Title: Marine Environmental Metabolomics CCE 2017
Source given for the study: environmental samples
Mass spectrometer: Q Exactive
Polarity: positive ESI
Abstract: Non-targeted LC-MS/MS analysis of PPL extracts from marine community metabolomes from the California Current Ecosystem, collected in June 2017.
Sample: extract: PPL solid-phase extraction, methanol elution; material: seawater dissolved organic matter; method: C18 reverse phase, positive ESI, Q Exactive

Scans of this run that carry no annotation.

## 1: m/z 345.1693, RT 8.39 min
345.169[1.000]
327.159[0.238]
285.148[0.191]
299.164[0.169]
239.143[0.139]
271.132[0.131]
197.133[0.131]
171.118[0.122]
157.102[0.108]
175.075[0.102]
225.128[0.100]
161.096[0.096]
271.071[0.095]
143.086[0.094]
213.127[0.094]
327.195[0.087]
299.199[0.076]
105.070[0.061]
119.086[0.061]
183.117[0.059]
207.101[0.059]
281.154[0.058]

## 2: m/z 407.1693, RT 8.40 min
407.167[1.000]
329.173[0.117]
269.117[0.117]
375.141[0.111]
297.111[0.108]
371.108[0.103]
287.128[0.101]
227.106[0.095]
297.148[0.091]
157.101[0.090]
315.121[0.083]
255.101[0.082]
301.142[0.081]
269.152[0.080]
315.159[0.078]
283.132[0.078]
213.128[0.077]
241.122[0.075]
105.070[0.071]
287.163[0.070]
223.112[0.069]
389.196[0.069]

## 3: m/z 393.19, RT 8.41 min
393.192[1.000]
315.158[0.409]
333.170[0.394]
361.165[0.382]
343.154[0.380]
255.138[0.370]
245.117[0.344]
283.132[0.336]
213.127[0.330]
375.181[0.324]
241.123[0.308]
269.154[0.297]
209.132[0.296]
301.143[0.290]
361.128[0.289]
287.164[0.285]
301.108[0.282]
171.117[0.271]
297.149[0.262]
199.112[0.256]
329.175[0.249]
347.186[0.249]

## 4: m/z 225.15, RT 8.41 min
100.112[1.000]
225.149[0.701]
143.118[0.210]
83.086[0.131]
165.091[0.047]

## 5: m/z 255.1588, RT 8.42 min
195.138[1.000]
109.101[0.147]
149.133[0.120]
139.075[0.111]
151.148[0.102]
255.159[0.090]
167.143[0.075]
137.096[0.068]
125.096[0.048]
95.086[0.043]
191.143[0.042]
193.159[0.039]
135.081[0.038]
153.091[0.033]
111.080[0.032]
107.086[0.026]

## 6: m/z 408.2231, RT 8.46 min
187.097[1.000]
155.070[0.219]
111.044[0.162]
161.081[0.155]
129.055[0.105]
115.076[0.100]
143.070[0.094]
249.134[0.070]
217.107[0.047]
83.049[0.037]
390.233[0.032]
97.065[0.020]

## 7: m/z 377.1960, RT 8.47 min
377.197[1.000]
299.164[0.484]
313.179[0.357]
285.149[0.334]
359.186[0.321]
257.117[0.321]
229.123[0.317]
345.170[0.294]
271.132[0.291]
317.139[0.282]
225.128[0.280]
345.132[0.279]
327.159[0.257]
253.159[0.251]
285.113[0.250]
243.138[0.248]
239.143[0.241]
183.117[0.241]
157.101[0.234]
239.106[0.233]
331.154[0.226]
211.149[0.224]

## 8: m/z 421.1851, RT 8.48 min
421.189[1.000]
389.157[0.135]
283.133[0.112]
343.153[0.102]
371.149[0.098]
329.138[0.089]
269.153[0.087]
269.118[0.087]
255.138[0.080]
241.123[0.080]
361.165[0.079]
107.086[0.077]
403.176[0.077]
343.192[0.075]
227.107[0.075]
297.148[0.074]
197.133[0.073]
105.070[0.072]
225.127[0.071]
173.096[0.069]
95.049[0.066]
297.113[0.064]

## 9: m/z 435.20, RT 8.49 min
435.203[1.000]
297.148[0.175]
403.174[0.133]
325.143[0.132]
417.192[0.130]
357.170[0.121]
109.065[0.113]
343.153[0.108]
385.164[0.108]
347.184[0.106]
375.181[0.104]
399.179[0.100]
389.199[0.097]
329.141[0.097]
311.164[0.083]
269.153[0.063]
237.128[0.062]
403.131[0.060]
255.138[0.060]
269.118[0.060]
107.086[0.057]
83.049[0.056]

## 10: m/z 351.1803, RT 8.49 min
235.133[1.000]
273.149[0.797]
333.170[0.787]
351.179[0.747]
319.154[0.701]
259.133[0.676]
291.159[0.661]
305.176[0.596]
301.143[0.585]
245.154[0.515]
217.123[0.490]
245.118[0.481]
187.112[0.476]
199.112[0.476]
217.087[0.468]
273.112[0.455]
119.086[0.448]
213.128[0.442]
231.138[0.440]
213.091[0.438]
255.139[0.434]
107.086[0.420]

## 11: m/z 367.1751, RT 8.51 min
367.177[1.000]
187.112[0.278]
215.106[0.277]
229.123[0.267]
335.149[0.229]
173.097[0.216]
275.128[0.216]
289.144[0.213]
145.101[0.201]
247.133[0.196]
243.102[0.168]
119.086[0.159]
219.139[0.152]
247.096[0.151]
307.153[0.150]
303.123[0.149]
133.101[0.149]
191.107[0.149]
261.148[0.147]
243.139[0.146]
211.113[0.146]
157.101[0.145]

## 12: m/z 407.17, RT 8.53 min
407.167[1.000]
375.140[0.131]
269.152[0.112]
145.101[0.106]
283.132[0.103]
315.159[0.102]
357.169[0.102]
329.174[0.100]
301.178[0.095]
389.196[0.094]
371.146[0.091]
301.142[0.090]
95.049[0.084]
171.116[0.084]
199.111[0.084]
185.096[0.083]
227.143[0.083]
215.106[0.083]
329.137[0.082]
157.101[0.081]
183.117[0.080]
189.090[0.078]
